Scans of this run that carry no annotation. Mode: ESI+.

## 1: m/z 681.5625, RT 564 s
ion 121.108: 0.008, ion 251.231: 0.011, ion 284.274: 0.009
ion 308.241: 0.008, ion 337.031: 0.009, ion 337.104: 0.076
ion 338.102: 0.020, ion 365.135: 0.198, ion 366.140: 0.055
ion 399.306: 0.013, ion 411.369: 0.009, ion 425.282: 0.008
ion 678.519: 0.024, ion 678.638: 0.010, ion 679.308: 0.008
ion 679.440: 0.015, ion 679.544: 0.071, ion 681.562: 1.000

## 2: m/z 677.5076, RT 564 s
ion 251.240: 0.087, ion 283.263: 0.751, ion 284.272: 0.129
ion 337.096: 0.479, ion 365.138: 0.760, ion 366.132: 0.223
ion 391.271: 0.088, ion 521.386: 0.100, ion 521.456: 0.137
ion 522.469: 0.086, ion 523.443: 0.109, ion 535.472: 0.103
ion 590.444: 0.078, ion 646.316: 0.084, ion 659.464: 0.181
ion 674.568: 0.132, ion 675.501: 0.123, ion 677.513: 1.000

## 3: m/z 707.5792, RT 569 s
ion 115.111: 0.026, ion 195.147: 0.024, ion 227.199: 0.023
ion 243.118: 0.023, ion 291.222: 0.023, ion 331.246: 0.023
ion 335.939: 0.019, ion 365.135: 0.129, ion 366.130: 0.038
ion 367.140: 0.028, ion 407.229: 0.019, ion 420.213: 0.019
ion 447.238: 0.022, ion 509.381: 0.023, ion 547.468: 0.021
ion 690.558: 0.019, ion 705.536: 0.049, ion 707.572: 1.000

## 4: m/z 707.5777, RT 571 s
ion 151.079: 0.023, ion 175.129: 0.025, ion 224.202: 0.030
ion 227.197: 0.080, ion 235.129: 0.022, ion 240.240: 0.024
ion 253.173: 0.022, ion 284.224: 0.023, ion 309.274: 0.034
ion 311.152: 0.024, ion 311.277: 0.025, ion 365.094: 0.056
ion 365.124: 0.059, ion 366.137: 0.032, ion 447.272: 0.023
ion 579.918: 0.027, ion 621.414: 0.027, ion 707.575: 1.000

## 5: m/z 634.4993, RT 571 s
ion 180.074: 0.209, ion 223.125: 0.146, ion 283.265: 0.186
ion 284.221: 0.178, ion 298.239: 0.158, ion 318.160: 0.152
ion 348.240: 0.106, ion 353.257: 0.109, ion 353.270: 0.155
ion 370.249: 0.138, ion 396.201: 0.115, ion 403.303: 0.158
ion 408.243: 0.109, ion 483.305: 0.109, ion 601.484: 0.146
ion 631.431: 0.201, ion 632.586: 0.269, ion 634.498: 1.000

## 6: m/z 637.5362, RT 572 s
ion 155.134: 0.044, ion 169.127: 0.050, ion 189.174: 0.045
ion 200.200: 0.041, ion 225.151: 0.046, ion 251.240: 0.091
ion 297.204: 0.063, ion 297.229: 0.057, ion 308.255: 0.095
ion 325.180: 0.085, ion 337.099: 0.037, ion 397.281: 0.050
ion 397.317: 0.036, ion 398.309: 0.047, ion 443.334: 0.045
ion 634.522: 0.091, ion 635.508: 0.168, ion 637.542: 1.000

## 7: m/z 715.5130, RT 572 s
ion 109.104: 0.121, ion 115.050: 0.119, ion 118.090: 0.135
ion 121.093: 0.123, ion 163.055: 0.129, ion 164.149: 0.158
ion 194.068: 0.129, ion 219.183: 0.137, ion 306.192: 0.127
ion 311.221: 0.162, ion 573.423: 0.172, ion 573.472: 1.000
ion 573.498: 0.769, ion 574.435: 0.205, ion 574.483: 0.672
ion 577.489: 0.158, ion 713.556: 0.692, ion 715.509: 0.408

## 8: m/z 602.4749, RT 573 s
ion 145.091: 0.025, ion 228.198: 0.032, ion 247.141: 0.034
ion 261.107: 0.031, ion 277.175: 0.032, ion 287.275: 0.027
ion 319.145: 0.045, ion 319.194: 0.038, ion 329.185: 0.032
ion 331.199: 0.034, ion 343.216: 0.028, ion 348.227: 0.034
ion 348.259: 0.029, ion 349.262: 0.026, ion 365.154: 0.028
ion 545.443: 0.030, ion 600.459: 0.038, ion 602.471: 1.000

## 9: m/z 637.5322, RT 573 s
ion 250.247: 0.040, ion 265.253: 0.031, ion 279.207: 0.027
ion 280.263: 0.056, ion 308.267: 0.055, ion 325.197: 0.049
ion 343.221: 0.042, ion 397.254: 0.040, ion 398.310: 0.032
ion 411.330: 0.029, ion 514.863: 0.034, ion 599.421: 0.037
ion 619.485: 0.037, ion 634.407: 0.048, ion 634.497: 0.039
ion 635.514: 0.165, ion 635.811: 0.032, ion 637.536: 1.000

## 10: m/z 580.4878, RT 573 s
ion 219.216: 0.075, ion 233.225: 0.090, ion 237.227: 0.192
ion 251.240: 0.118, ion 263.228: 0.121, ion 312.250: 1.000
ion 313.259: 0.324, ion 326.216: 0.076, ion 326.269: 0.567
ion 327.271: 0.200, ion 330.260: 0.397, ion 331.264: 0.096
ion 338.268: 0.149, ion 339.258: 0.081, ion 344.280: 0.215
ion 577.458: 0.246, ion 578.448: 0.098, ion 580.494: 0.347

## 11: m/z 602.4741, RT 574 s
ion 81.038: 0.054, ion 115.090: 0.107, ion 233.155: 0.038
ion 295.147: 0.030, ion 309.280: 0.063, ion 319.199: 0.042
ion 334.230: 0.040, ion 343.225: 0.032, ion 344.235: 0.032
ion 348.244: 0.036, ion 349.266: 0.033, ion 353.240: 0.042
ion 365.158: 0.033, ion 434.387: 0.036, ion 448.302: 0.038
ion 594.309: 0.029, ion 599.429: 0.122, ion 602.473: 1.000

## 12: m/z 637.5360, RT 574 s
ion 114.098: 0.024, ion 241.154: 0.021, ion 280.221: 0.028
ion 285.069: 0.025, ion 308.228: 0.017, ion 325.211: 0.020
ion 326.252: 0.018, ion 337.099: 0.022, ion 340.243: 0.028
ion 397.329: 0.021, ion 438.221: 0.023, ion 532.543: 0.018
ion 617.468: 0.025, ion 634.474: 0.035, ion 635.320: 0.019
ion 635.438: 0.021, ion 635.521: 0.095, ion 637.533: 1.000

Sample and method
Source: Homo sapiens
Mass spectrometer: maXis
Study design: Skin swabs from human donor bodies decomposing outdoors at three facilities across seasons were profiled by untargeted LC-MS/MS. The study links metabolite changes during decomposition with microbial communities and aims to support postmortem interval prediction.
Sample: material: skin swab; extract: 80% methanol; method: reverse phase C18, positive ESI, maXis II; treatment: decomposition of donor body outdoors; clinical group: deceased
Dataset: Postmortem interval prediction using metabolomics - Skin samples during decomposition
